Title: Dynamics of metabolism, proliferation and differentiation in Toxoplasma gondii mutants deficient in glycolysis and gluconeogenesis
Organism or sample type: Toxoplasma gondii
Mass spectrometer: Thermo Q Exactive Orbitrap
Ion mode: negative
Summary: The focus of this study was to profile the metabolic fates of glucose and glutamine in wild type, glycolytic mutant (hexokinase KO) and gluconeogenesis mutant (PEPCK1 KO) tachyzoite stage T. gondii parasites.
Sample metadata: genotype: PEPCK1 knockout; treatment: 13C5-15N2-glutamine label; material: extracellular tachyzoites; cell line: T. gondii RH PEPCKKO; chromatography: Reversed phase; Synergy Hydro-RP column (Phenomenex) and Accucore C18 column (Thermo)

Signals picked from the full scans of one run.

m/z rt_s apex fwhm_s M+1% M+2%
438.098 773 1.0e5 5 - -
125.096 773 9.5e4 13 - -
597.064 773 9.2e4 2 - -
601.217 773 7.4e4 1 - -
197.963 773 1.1e5 17 - -
427.043 773 6.7e4 2 - -
611.245 774 2.0e5 5 - -
254.939 774 7.5e4 3 - -
138.906 775 9.6e4 53 - -
193.035 775 8.3e4 2 - -
166.832 775 7.4e4 9 - -
164.034 775 6.3e4 17 - -
217.071 775 6.2e4 1 - -
179.034 775 9.8e4 28 - -
178.864 775 9.7e4 11 - -
171.833 775 7.0e4 4 - -
181.976 775 6.4e4 14 - -
173.830 775 6.3e4 3 - -
159.878 775 6.3e4 25 - -
211.133 776 1.6e5 98 - -
113.988 777 1.7e5 118 - -
205.071 777 8.2e4 7 - -
462.879 777 7.8e4 4 - -
174.828 778 2.1e5 45 - -
225.076 778 5.9e4 10 - -
233.103 778 1.5e5 3 - -
284.114 778 8.4e4 6 - -
111.044 778 7.9e4 3 - -
303.145 778 7.3e4 3 - -
341.233 778 6.4e4 9 - -
162.019 778 6.2e4 11 - -
243.947 779 7.7e4 40 - -
207.139 779 2.3e5 9 17 -
305.118 779 2.0e5 4 - -
257.176 779 1.8e5 5 - -
306.121 779 7.2e4 7 - -
705.298 780 7.6e4 3 - -
113.023 780 1.7e5 337 - -
228.903 780 7.4e4 6 - -
411.161 780 8.7e4 6 - -
209.081 780 6.4e4 23 - -
227.092 781 7.6e4 8 - -
156.895 782 8.5e4 21 - -
189.857 782 6.0e4 21 - -
224.803 782 1.5e5 111 - -
593.131 782 9.9e4 3 - -
261.134 782 3.4e5 5 - -
247.119 782 2.7e5 3 - -
215.075 782 1.2e5 2 - -
289.130 782 1.1e5 3 - -
309.207 782 6.1e4 2 - -
232.998 783 9.6e4 53 - -
654.372 784 1.4e5 5 43 -
468.237 784 1.0e5 6 - -
440.889 784 9.7e4 20 - -
302.899 784 9.5e4 63 - -
206.972 784 8.0e4 22 - -
446.833 784 6.5e4 27 - -
446.906 785 1.2e5 57 - -
288.937 785 1.1e5 23 - -
435.166 786 8.0e4 3 - -
315.254 786 1.3e5 9 - -
378.845 787 9.5e4 26 - -
103.919 789 6.2e4 19 - -
285.207 789 2.6e5 5 16 -
275.114 790 6.8e4 5 - -
327.218 790 6.1e4 4 - -
219.984 790 6.2e4 8 - -
779.208 791 6.6e4 16 - -
374.834 791 6.0e4 10 - -
424.248 791 3.2e5 5 22 -
146.965 791 1.8e5 76 - -
386.860 791 6.5e4 20 - -
456.862 792 9.9e4 22 - -
123.901 792 8.7e4 17 - -
267.072 792 7.7e4 32 - -
185.845 792 6.8e4 23 - -
209.154 793 2.0e5 5 - -
387.115 793 1.6e5 64 - -
171.833 794 7.2e4 14 - -
377.158 795 2.8e5 4 - -
244.066 795 1.1e5 5 - -
136.931 795 1.0e5 60 - -
294.886 795 6.9e4 13 - -
345.148 796 1.3e5 4 - -
404.209 796 8.2e4 4 - -
445.146 796 7.2e4 4 - -
369.127 796 6.0e4 7 - -
705.329 796 8.9e4 4 - -
367.130 796 8.9e4 4 - -
127.014 797 2.2e5 375 - -
351.107 797 1.9e5 4 - -
315.254 797 1.2e5 5 - -
183.848 797 1.1e5 36 - -
166.832 798 6.3e4 38 - -
239.129 799 1.0e5 6 - -
601.324 801 7.4e4 3 - -
261.074 801 1.6e5 5 - -
251.046 801 8.0e4 5 - -
194.090 802 2.9e5 6 - -
